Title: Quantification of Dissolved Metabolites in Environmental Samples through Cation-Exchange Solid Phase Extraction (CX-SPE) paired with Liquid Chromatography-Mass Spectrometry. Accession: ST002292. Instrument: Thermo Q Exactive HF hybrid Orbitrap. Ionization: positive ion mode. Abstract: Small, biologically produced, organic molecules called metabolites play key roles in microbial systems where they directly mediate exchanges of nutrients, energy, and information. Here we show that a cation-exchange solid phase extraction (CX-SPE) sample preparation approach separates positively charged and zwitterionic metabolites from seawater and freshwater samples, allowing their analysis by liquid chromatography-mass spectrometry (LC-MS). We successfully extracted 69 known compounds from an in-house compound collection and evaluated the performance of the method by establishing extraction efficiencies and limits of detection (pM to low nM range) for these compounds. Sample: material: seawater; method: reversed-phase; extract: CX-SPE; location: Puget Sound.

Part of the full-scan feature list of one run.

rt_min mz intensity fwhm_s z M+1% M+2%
9.46 392.244 3.2e5 3 1 24 -
9.46 278.248 2.8e5 10 - - -
9.46 472.213 1.2e5 4 - - -
9.46 437.176 1.2e5 4 1 31 -
9.46 336.254 6.9e4 24 - - -
9.47 102.092 1.7e5 6 - - -
9.47 209.077 1.1e5 13 - - -
9.47 488.226 3.4e5 6 1 27 -
9.47 447.200 1.1e5 6 - - -
9.48 436.270 1.3e5 3 1 29 -
9.49 124.042 1.1e5 3 - - -
9.49 410.052 1.1e5 4 1 38 -
9.50 410.161 7.9e4 4 - - -
9.50 265.180 1.0e5 4 - - -
9.51 111.021 4.2e5 29 - - -
9.51 480.297 7.0e4 3 - - -
9.53 188.564 3.5e5 9 - - -
9.53 102.092 1.7e5 2 - - -
9.53 524.323 7.8e4 3 - - -
9.54 94.546 1.3e5 12 - - -
9.54 297.149 7.0e4 5 - - -
9.54 315.196 2.0e5 4 1 23 -
9.54 165.068 1.1e5 363 - - -
9.54 242.121 8.0e4 3 - - -
9.55 267.091 1.7e5 3 2 30 -
9.55 223.064 1.6e5 3 - - -
9.55 297.083 8.1e4 3 - - -
9.55 337.076 7.3e4 3 - - -
9.55 218.050 6.7e4 3 - - -
9.56 430.202 2.8e5 4 1 37 -
9.56 568.349 1.1e5 2 - - -
9.56 214.253 9.9e4 4 - - -
9.56 173.030 4.4e5 277 - - -
9.56 514.317 3.1e5 3 1 40 -
9.56 268.110 1.6e5 3 2 29 -
9.56 119.086 1.5e5 3 - - -
9.56 281.139 1.2e5 3 - - -
9.57 437.194 4.2e5 3 1 28 -
9.57 247.597 2.0e5 3 2 26 -
9.57 453.168 9.5e4 4 1 35 -
9.57 488.099 7.5e4 3 - - -
9.57 135.081 7.4e4 4 - - -
9.58 102.092 1.7e5 4 - - -
9.58 612.375 8.6e4 3 - - -
9.58 111.021 3.9e5 27 - - -
9.59 303.196 9.6e4 4 - - -
9.60 283.133 1.9e5 3 1 23 -
9.60 265.123 1.4e5 3 1 17 -
9.60 440.171 1.0e5 5 - - -
9.60 253.123 8.9e4 3 - - -
9.61 380.186 8.9e4 3 - - -
9.61 251.165 7.2e4 3 - - -
9.61 402.109 1.2e5 3 - - -
9.62 188.564 3.2e5 2 - - -
9.62 352.155 1.3e5 4 1 26 -
9.62 277.217 1.1e5 6 - - -
9.62 231.138 8.3e4 4 - - -
9.62 102.092 1.6e5 3 - - -
9.63 94.547 9.8e4 7 - - -
9.64 297.073 1.9e5 5 1 16 10
9.64 219.113 1.7e5 3 - - -
9.64 273.206 8.6e4 2 - - -
9.64 534.256 2.6e5 3 1 26 -
9.64 517.229 1.1e5 3 1 35 -
9.64 211.108 7.7e4 5 - - -
9.64 539.211 6.8e4 5 - - -
9.65 562.287 9.5e4 3 - - -
9.65 327.160 1.2e5 3 1 26 -
9.66 124.041 1.2e5 36 - - -
9.66 94.546 1.2e5 11 - - -
9.67 317.212 3.4e5 4 - - -
9.67 329.215 8.3e4 7 - - -
9.67 488.208 7.2e4 4 - - -
9.68 188.564 3.7e5 4 - - -
9.68 468.166 8.9e4 4 1 35 -
9.68 295.227 7.7e4 7 - - -
9.69 275.165 1.5e5 3 1 20 -
9.69 359.128 8.2e4 3 - - -
9.70 102.092 1.8e5 8 - - -
9.70 256.227 1.0e5 7 - - -
9.70 355.239 3.1e5 3 1 30 -
9.70 404.265 1.3e5 10 - - -
9.71 171.006 2.4e5 385 - - -
9.71 281.248 1.4e5 2 - - -
9.71 299.259 1.3e5 3 - - -
9.71 215.082 1.2e5 4 - - -
9.71 474.211 4.0e5 5 1 27 -
9.71 188.564 3.4e5 2 - - -
9.71 219.138 1.2e5 3 - - -
9.72 308.280 4.3e5 3 1 17 -
9.72 283.133 8.2e4 4 - - -
9.72 291.253 2.3e5 3 1 16 -
9.72 332.150 2.1e5 4 - - -
9.72 315.123 1.8e5 4 1 19 -
9.72 313.235 1.2e5 3 - - -
9.72 151.097 7.0e4 4 - - -
9.73 279.207 3.5e5 4 1 19 -
9.73 360.181 2.8e5 3 1 26 -
9.73 336.311 8.2e4 3 - - -
9.73 410.161 9.2e4 5 - - -
9.73 488.100 8.5e4 7 1 38 -
9.74 347.128 6.6e4 7 - - -
9.76 335.280 3.7e5 3 1 22 -
9.76 430.202 2.0e5 4 1 34 -
9.76 357.262 1.3e5 3 - - -
9.76 380.338 9.0e4 3 - - -
9.76 230.248 9.0e4 4 - - -
9.77 239.623 2.0e5 3 2 31 -
9.77 102.028 8.8e4 2 - - -
9.77 433.184 7.0e4 6 - - -
9.77 410.052 7.5e4 5 - - -
9.77 437.176 7.3e4 4 - - -
9.78 356.280 1.1e5 3 - - -
9.78 337.235 7.2e4 3 - - -
9.79 332.280 2.7e5 3 1 16 -
9.79 279.232 1.9e5 3 1 19 -
9.79 379.306 1.9e5 3 1 18 -
9.79 315.254 1.7e5 3 1 16 -
9.79 297.243 1.6e5 4 1 22 -
9.79 218.130 1.1e5 3 2 35 -
9.79 401.288 1.5e5 3 1 26 -
9.80 188.564 3.2e5 2 - - -
9.80 331.231 3.1e5 7 - - -
9.80 440.359 4.3e5 3 1 25 -
9.80 299.035 1.0e5 4 - - -
9.80 265.217 6.9e4 3 - - -
9.82 484.385 1.2e5 3 1 26 -
9.82 299.259 1.5e5 3 1 17 -
9.82 219.138 9.4e4 3 - - -
9.83 102.092 1.7e5 4 - - -
9.83 281.248 7.9e4 3 - - -
9.83 221.084 7.4e4 3 - - -
9.83 204.139 7.0e4 3 - - -
9.83 303.232 8.3e4 3 - - -
9.83 200.571 7.9e4 3 - - -
9.83 528.412 7.3e4 3 - - -
9.85 188.564 3.1e5 3 - - -
9.87 94.546 1.2e5 10 - - -
9.87 267.172 9.3e4 3 - - -
9.88 281.118 1.8e5 4 - - -
9.88 263.107 2.2e5 4 1 20 -
9.90 200.201 1.2e5 3 - - -
9.90 470.234 8.9e4 4 - - -
9.90 442.202 2.2e5 4 1 33 -
9.90 352.155 7.8e4 8 - - -
9.90 273.091 7.4e4 3 - - -
9.91 313.180 1.3e5 3 - - -
9.91 461.215 7.2e4 6 - - -
9.91 502.242 2.2e5 6 1 29 -
9.91 102.041 8.5e4 3 - - -
9.92 188.564 3.3e5 3 - - -
9.92 167.549 1.3e5 93 - - -
9.92 468.166 7.6e4 5 1 31 -
9.92 95.050 2.8e5 13 - - -
9.92 102.092 1.7e5 5 - - -
9.92 216.097 1.2e5 180 - - -
9.93 371.093 4.3e5 9 - - -
9.93 215.090 1.6e5 101 - - -
9.94 430.202 2.6e5 3 1 34 -
9.95 188.564 3.5e5 3 - - -
9.96 315.254 1.3e5 7 - - -
9.96 126.006 6.6e4 20 - - -
9.96 372.096 1.1e5 9 - - -
9.97 94.546 1.2e5 2 - - -
9.97 167.994 1.8e5 7 - - -
9.97 162.985 7.7e4 266 - - -
9.98 274.036 3.0e5 5 1 17 8
9.98 188.564 3.0e5 1 - - -
9.98 302.306 2.1e5 7 1 26 -
10.00 94.546 1.1e5 4 - - -
10.01 218.102 1.4e5 3 - - -
10.01 440.175 8.0e4 3 - - -
10.01 437.175 6.7e4 5 - - -
10.01 458.197 2.0e5 6 1 31 -
10.02 95.050 2.7e5 4 - - -
10.04 380.150 1.4e5 4 1 22 -
10.05 102.092 1.5e5 2 - - -
10.05 408.181 8.2e4 4 - - -
10.07 94.546 1.4e5 5 - - -
10.09 285.113 2.5e5 3 1 20 -
10.11 488.226 3.6e5 4 1 31 -
10.11 447.200 8.7e4 5 - - -
10.11 188.564 2.9e5 6 - - -
10.11 336.254 9.1e4 3 - - -
10.11 102.028 8.2e4 3 - - -
10.12 255.232 1.1e5 5 - - -
10.12 372.096 9.1e4 4 - - -
10.13 102.092 1.7e5 5 - - -
10.13 95.050 2.3e5 8 - - -
10.14 371.093 3.5e5 5 - - -
10.15 347.216 2.5e5 3 1 26 -
10.15 279.232 9.2e4 7 - - -
10.15 325.238 6.9e4 4 - - -
10.16 124.041 1.2e5 17 - - -
10.17 102.092 1.4e5 1 - - -
10.17 94.547 1.1e5 6 - - -
10.17 258.280 1.8e5 3 1 25 -
10.20 166.065 1.5e5 356 - - -
10.21 188.564 2.9e5 3 - - -
10.21 536.244 6.8e4 4 1 54 -
10.22 319.227 3.4e5 3 1 19 -
10.22 102.092 1.7e5 4 - - -
10.22 259.170 7.0e4 3 - - -
10.22 221.118 1.5e5 3 - - -
10.22 147.044 8.4e4 4 - - -
10.24 188.564 3.0e5 3 - - -
10.25 293.212 7.1e4 13 - - -
10.25 442.202 1.4e5 4 1 35 -
10.27 399.251 3.0e5 3 1 18 -
10.27 318.301 1.5e5 4 1 24 -
10.27 313.228 8.3e4 4 - - -
10.27 620.292 7.4e4 3 - - -
10.29 95.050 2.2e5 8 - - -
10.29 94.546 1.2e5 3 - - -
10.29 319.041 6.5e4 5 - - -
10.29 322.296 2.4e5 3 1 21 -
10.29 305.269 1.6e5 3 1 19 -
10.29 309.207 8.9e4 4 - - -
10.30 148.025 1.5e5 5 - - -
10.30 327.251 7.7e4 3 - - -
10.30 261.243 7.0e4 3 - - -
10.31 103.038 1.3e5 278 - - -
10.31 358.981 1.0e5 7 - - -
10.32 343.155 1.1e5 3 - - -
10.32 94.547 1.1e5 5 - - -
10.32 163.076 1.8e5 3 - - -
10.32 388.213 9.3e4 3 - - -
10.33 365.137 9.8e4 3 - - -
10.34 380.150 8.7e4 5 - - -
10.35 356.280 1.3e5 3 - - -
10.35 312.254 6.6e4 3 - - -
10.35 102.092 1.7e5 9 - - -
10.35 293.175 1.5e5 3 1 19 -
10.36 275.201 8.4e4 13 - - -
10.36 430.244 8.6e4 6 - - -
10.36 470.197 8.4e4 7 - - -
10.37 442.202 1.4e5 3 1 35 -
10.39 536.244 7.0e4 5 - - -
10.39 271.227 3.6e5 5 - - -
10.40 188.564 3.1e5 12 - - -
10.40 94.546 1.3e5 7 - - -
10.42 102.092 1.6e5 4 - - -
10.42 219.175 2.5e5 4 1 19 -
10.42 95.050 2.2e5 7 - - -
10.44 212.033 8.9e4 279 - - -
10.44 249.185 3.0e5 3 1 20 -
10.44 380.078 1.0e5 4 - - -
10.45 293.212 1.6e5 4 1 19 -
10.45 91.030 1.3e5 86 - - -
10.46 502.242 2.5e5 4 - - -
10.46 219.115 7.8e4 3 - - -
10.46 101.980 6.7e4 11 - - -
10.48 503.245 7.3e4 3 - - -
10.48 461.215 8.1e4 4 - - -
10.49 402.250 8.2e4 17 - - -
10.50 102.092 1.6e5 3 - - -
10.50 94.546 1.3e5 30 - - -
10.50 124.041 1.2e5 13 - - -
10.50 102.028 8.0e4 4 - - -
10.51 347.212 1.5e5 3 1 27 -
10.52 327.254 2.5e5 5 1 24 -
10.52 556.443 2.1e5 4 1 33 -
10.52 437.176 7.5e4 7 - - -
10.52 600.469 7.2e4 4 - - -
10.53 512.417 4.5e5 3 1 28 -
10.53 95.050 2.5e5 12 - - -
10.54 327.079 4.0e5 3 1 22 -
10.54 188.564 2.8e5 6 2 12 -
10.54 372.137 1.3e5 3 1 21 -
10.55 473.346 8.7e4 3 - - -
10.55 299.259 6.9e4 5 - - -
10.55 407.338 6.7e4 4 - - -
10.56 407.051 4.1e5 10 - - -
10.56 336.311 1.7e5 3 - - -
10.56 437.215 1.7e5 3 1 25 -
10.56 311.165 1.5e5 3 1 19 -
10.56 363.311 9.5e4 4 - - -
10.56 281.248 7.8e4 5 - - -
10.57 380.338 3.9e5 4 1 20 -
10.57 429.320 1.1e5 3 1 24 -
10.57 309.908 7.2e4 133 - - -
10.58 102.092 1.5e5 6 - - -
10.59 269.190 1.6e5 4 - - -
10.59 293.212 1.5e5 5 1 20 -
10.59 288.233 1.9e5 3 1 24 -
10.59 408.054 1.1e5 9 - - -
10.60 169.009 8.1e4 349 - - -
10.60 168.010 8.4e4 358 - - -
10.62 233.194 3.9e5 3 1 17 -
10.62 102.092 1.5e5 2 - - -
10.62 453.258 1.0e5 3 1 34 -
10.62 106.029 9.9e4 222 - - -
10.63 102.028 8.6e4 3 - - -
10.63 124.042 9.8e4 5 - - -
10.64 105.034 1.1e5 8 - - -
10.65 343.155 4.0e5 7 1 25 -
10.65 388.213 3.7e5 7 1 25 -
10.65 360.181 3.2e5 6 1 25 -
10.65 109.522 1.5e5 417 - - -
10.65 502.349 1.0e5 5 2 45 -
10.65 486.192 7.4e4 8 - - -
10.65 524.362 6.8e4 4 2 45 -
10.66 188.564 2.6e5 2 - - -
10.66 124.041 1.1e5 4 - - -
10.67 458.323 1.1e5 5 2 56 -
10.68 277.180 1.5e5 3 1 21 -
10.68 480.336 1.1e5 5 2 51 -
10.68 219.607 1.1e5 3 - - -
10.68 556.443 9.8e4 4 1 29 -
10.69 512.417 1.2e5 4 1 32 -
10.69 102.092 1.6e5 5 - - -
10.69 301.142 1.4e5 6 - - -
10.69 324.217 1.3e5 6 1 23 -
10.69 436.310 8.8e4 4 2 39 -
10.69 102.041 7.0e4 2 - - -
10.70 279.160 4.6e5 6 1 18 -
10.70 468.390 1.5e5 4 1 30 -
10.70 285.113 8.4e4 5 - - -
10.70 188.564 2.9e5 2 - - -
10.70 228.232 1.0e5 5 - - -
10.71 271.206 2.1e5 3 1 25 -
10.71 424.364 2.0e5 4 1 29 -
10.71 678.480 7.8e4 5 1 36 -
10.72 380.338 2.0e5 3 1 24 -
10.72 363.311 8.9e4 3 - - -
10.73 336.311 1.9e5 4 1 22 -
10.73 319.285 1.3e5 3 - - -
10.73 141.014 9.3e4 339 - - -
10.73 634.454 8.3e4 5 - - -
10.74 95.050 2.2e5 11 - - -
10.74 590.427 8.1e4 5 - - -
10.75 102.092 1.6e5 8 - - -
10.75 275.258 1.1e5 3 - - -
10.75 546.401 8.9e4 5 - - -
10.75 475.298 8.1e4 3 - - -
10.75 211.581 7.4e4 3 - - -
10.75 292.285 7.0e4 4 - - -
10.76 347.212 3.5e5 3 1 23 -
10.77 458.348 1.0e5 6 1 26 -
10.77 502.375 9.1e4 7 - - -
10.77 228.631 6.8e4 6 - - -
10.78 331.226 7.5e4 6 - - -
10.78 153.994 7.1e4 277 - - -
10.78 124.041 1.1e5 6 - - -
10.79 420.290 1.2e5 3 1 27 -
10.80 281.169 9.8e4 4 - - -
10.81 95.044 1.9e5 370 - - -
10.81 414.322 1.5e5 6 - - -
10.81 370.296 2.1e5 6 1 23 -
10.81 102.027 8.5e4 3 - - -
10.81 238.199 7.2e4 4 - - -
10.82 232.128 7.1e4 5 - - -
10.82 360.275 4.2e5 5 1 23 -
10.82 375.251 6.9e4 6 - - -
10.83 332.295 1.4e5 7 - - -
10.83 333.106 1.3e5 4 1 22 -
10.83 326.269 8.0e4 6 - - -
10.83 188.564 3.2e5 2 - - -
10.83 365.230 1.0e5 4 - - -
10.84 389.112 4.4e5 3 - - -
10.84 411.094 2.4e5 3 1 22 16
10.84 297.083 1.6e5 3 - - -
10.84 223.064 1.4e5 3 - - -
10.84 406.139 1.0e5 3 - - -
10.84 371.102 9.3e4 3 - - -
10.84 434.171 8.8e4 3 - - -
10.84 390.111 8.6e4 3 - - -
10.84 391.109 6.6e4 3 - - -
10.86 209.077 1.1e5 106 - - -
10.86 162.547 9.0e4 56 - - -
10.87 267.175 2.0e5 3 1 22 -
10.89 570.459 9.9e4 5 1 39 -
10.89 526.433 2.9e5 3 1 30 -
10.89 330.337 6.7e4 8 - - -
10.90 232.170 6.8e4 3 - - -
10.92 332.965 2.4e5 4 1 16 19
10.92 102.092 1.6e5 2 - - -
10.92 397.097 7.2e4 3 - - -
10.93 205.086 2.9e5 3 1 14 -
10.93 190.050 2.4e5 4 - - -
10.93 412.249 1.5e5 3 1 36 -
10.93 343.097 1.1e5 3 - - -
10.93 351.100 8.8e4 3 - - -
10.93 330.170 7.3e4 3 - - -
10.93 217.076 6.9e4 3 - - -
10.93 91.030 1.5e5 24 - - -
10.94 421.353 9.3e4 4 - - -
10.94 443.335 1.3e5 4 - - -
10.94 271.206 7.3e4 4 - - -
10.95 283.264 2.3e5 4 1 17 -
10.95 102.041 8.3e4 4 - - -
10.95 297.243 2.7e5 8 1 21 -
10.95 377.327 1.8e5 4 - - -
10.96 102.092 1.6e5 2 - - -
10.96 355.282 1.3e5 4 1 24 -
10.96 399.309 1.1e5 3 - - -
10.96 151.097 8.0e4 4 - - -
10.97 350.327 4.1e5 4 1 17 -
10.97 303.232 9.5e4 6 - - -
10.97 333.300 8.3e4 5 - - -
